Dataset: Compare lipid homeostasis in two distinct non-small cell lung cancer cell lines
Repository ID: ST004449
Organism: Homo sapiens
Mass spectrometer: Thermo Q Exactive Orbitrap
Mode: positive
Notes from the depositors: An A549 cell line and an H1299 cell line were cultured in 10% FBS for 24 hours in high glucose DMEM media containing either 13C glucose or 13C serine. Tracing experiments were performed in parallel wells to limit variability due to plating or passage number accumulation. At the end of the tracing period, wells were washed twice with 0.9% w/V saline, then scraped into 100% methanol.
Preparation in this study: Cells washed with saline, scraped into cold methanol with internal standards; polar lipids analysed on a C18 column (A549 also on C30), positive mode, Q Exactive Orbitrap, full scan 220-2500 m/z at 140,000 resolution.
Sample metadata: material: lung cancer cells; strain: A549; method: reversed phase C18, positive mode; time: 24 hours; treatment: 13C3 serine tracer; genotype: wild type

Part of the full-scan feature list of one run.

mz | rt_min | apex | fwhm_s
874.6259 | 1.05 | 2.3e6 | 3
796.6173 | 1.05 | 2.2e6 | 3
738.6587 | 1.05 | 2.2e6 | 3
622.7411 | 1.05 | 2.1e6 | 4
680.7001 | 1.05 | 2.0e6 | 3
612.6736 | 1.05 | 1.5e6 | 3
610.6765 | 1.05 | 1.4e6 | 3
224.9035 | 1.05 | 1.3e6 | 3
472.7118 | 1.05 | 1.3e6 | 3
470.7148 | 1.05 | 1.2e6 | 3
340.8206 | 1.05 | 1.2e6 | 3
414.7532 | 1.05 | 1.2e6 | 3
814.6697 | 1.05 | 1.1e6 | 3
482.7791 | 1.05 | 1.1e6 | 3
698.7535 | 1.06 | 2.7e6 | 4
820.6623 | 1.06 | 2.4e6 | 4
900.6678 | 1.06 | 2.4e6 | 4
436.8005 | 1.06 | 2.4e6 | 5
878.6209 | 1.06 | 2.3e6 | 3
434.8034 | 1.06 | 2.0e6 | 4
898.6701 | 1.06 | 2.0e6 | 4
634.7212 | 1.06 | 1.9e6 | 4
762.7033 | 1.06 | 1.8e6 | 3
674.7089 | 1.06 | 1.7e6 | 3
494.7591 | 1.06 | 1.6e6 | 3
756.7114 | 1.06 | 1.6e6 | 4
552.7180 | 1.06 | 1.6e6 | 3
636.7186 | 1.06 | 1.6e6 | 4
438.7976 | 1.06 | 1.5e6 | 4
692.6804 | 1.06 | 1.4e6 | 3
694.6779 | 1.06 | 1.3e6 | 3
564.7826 | 1.06 | 1.3e6 | 3
578.7596 | 1.06 | 1.3e6 | 5
574.7652 | 1.06 | 1.3e6 | 3
554.7149 | 1.06 | 1.3e6 | 4
774.6828 | 1.06 | 1.3e6 | 4
958.6266 | 1.06 | 1.2e6 | 3
868.5528 | 1.06 | 1.2e6 | 3
750.6381 | 1.06 | 1.1e6 | 3
836.6367 | 1.06 | 1.1e6 | 3
496.7566 | 1.06 | 1.1e6 | 3
492.7624 | 1.06 | 1.0e6 | 3
410.7591 | 1.06 | 1.0e6 | 3
261.1307 | 1.06 | 9.8e5 | 3
376.8448 | 1.06 | 9.4e5 | 4
296.8389 | 1.06 | 9.2e5 | 3
632.7239 | 1.06 | 8.9e5 | 3
506.8240 | 1.06 | 6.8e5 | 3
302.0737 | 1.08 | 2.7e6 | 6
780.7561 | 1.08 | 2.6e6 | 5
246.0947 | 1.08 | 2.5e6 | 4
207.0142 | 1.08 | 2.4e6 | 3
304.9093 | 1.08 | 2.4e6 | 6
576.7625 | 1.08 | 2.3e6 | 4
922.7153 | 1.08 | 2.2e6 | 5
924.7133 | 1.08 | 2.2e6 | 4
844.7067 | 1.08 | 2.2e6 | 4
518.8038 | 1.08 | 2.1e6 | 5
600.8070 | 1.08 | 2.0e6 | 6
542.8482 | 1.08 | 1.9e6 | 7
862.7592 | 1.08 | 1.9e6 | 4
658.7654 | 1.08 | 1.9e6 | 5
262.0685 | 1.08 | 1.9e6 | 4
704.7448 | 1.08 | 1.9e6 | 4
716.7246 | 1.08 | 1.8e6 | 5
776.6813 | 1.08 | 1.8e6 | 3
221.0185 | 1.08 | 1.8e6 | 4
838.7141 | 1.08 | 1.8e6 | 4
786.7485 | 1.08 | 1.7e6 | 5
798.7275 | 1.08 | 1.7e6 | 4
598.8097 | 1.08 | 1.6e6 | 6
516.8066 | 1.08 | 1.6e6 | 4
868.7516 | 1.08 | 1.5e6 | 4
646.7857 | 1.08 | 1.5e6 | 5
718.7225 | 1.08 | 1.5e6 | 4
902.6657 | 1.08 | 1.4e6 | 4
834.6393 | 1.08 | 1.4e6 | 3
412.7561 | 1.08 | 1.4e6 | 4
980.6739 | 1.08 | 1.4e6 | 3
328.9537 | 1.08 | 1.3e6 | 7
856.6858 | 1.08 | 1.3e6 | 3
656.7682 | 1.08 | 1.3e6 | 4
728.7892 | 1.08 | 1.2e6 | 5
602.8044 | 1.08 | 1.2e6 | 4
660.7630 | 1.08 | 1.2e6 | 4
462.8420 | 1.08 | 1.2e6 | 6
858.6846 | 1.08 | 1.2e6 | 3
520.8008 | 1.08 | 1.1e6 | 5
378.8421 | 1.08 | 1.1e6 | 5
1006.7162 | 1.08 | 1.0e6 | 3
982.6722 | 1.08 | 1.0e6 | 4
294.8418 | 1.08 | 8.9e5 | 3
714.7272 | 1.08 | 7.7e5 | 3
388.9089 | 1.08 | 7.7e5 | 6
274.9644 | 1.08 | 7.4e5 | 6
273.9616 | 1.08 | 5.9e5 | 8
617.0293 | 1.09 | 2.7e6 | 6
528.8713 | 1.09 | 2.7e6 | 6
298.0246 | 1.09 | 2.6e6 | 8
437.0491 | 1.09 | 2.5e6 | 7
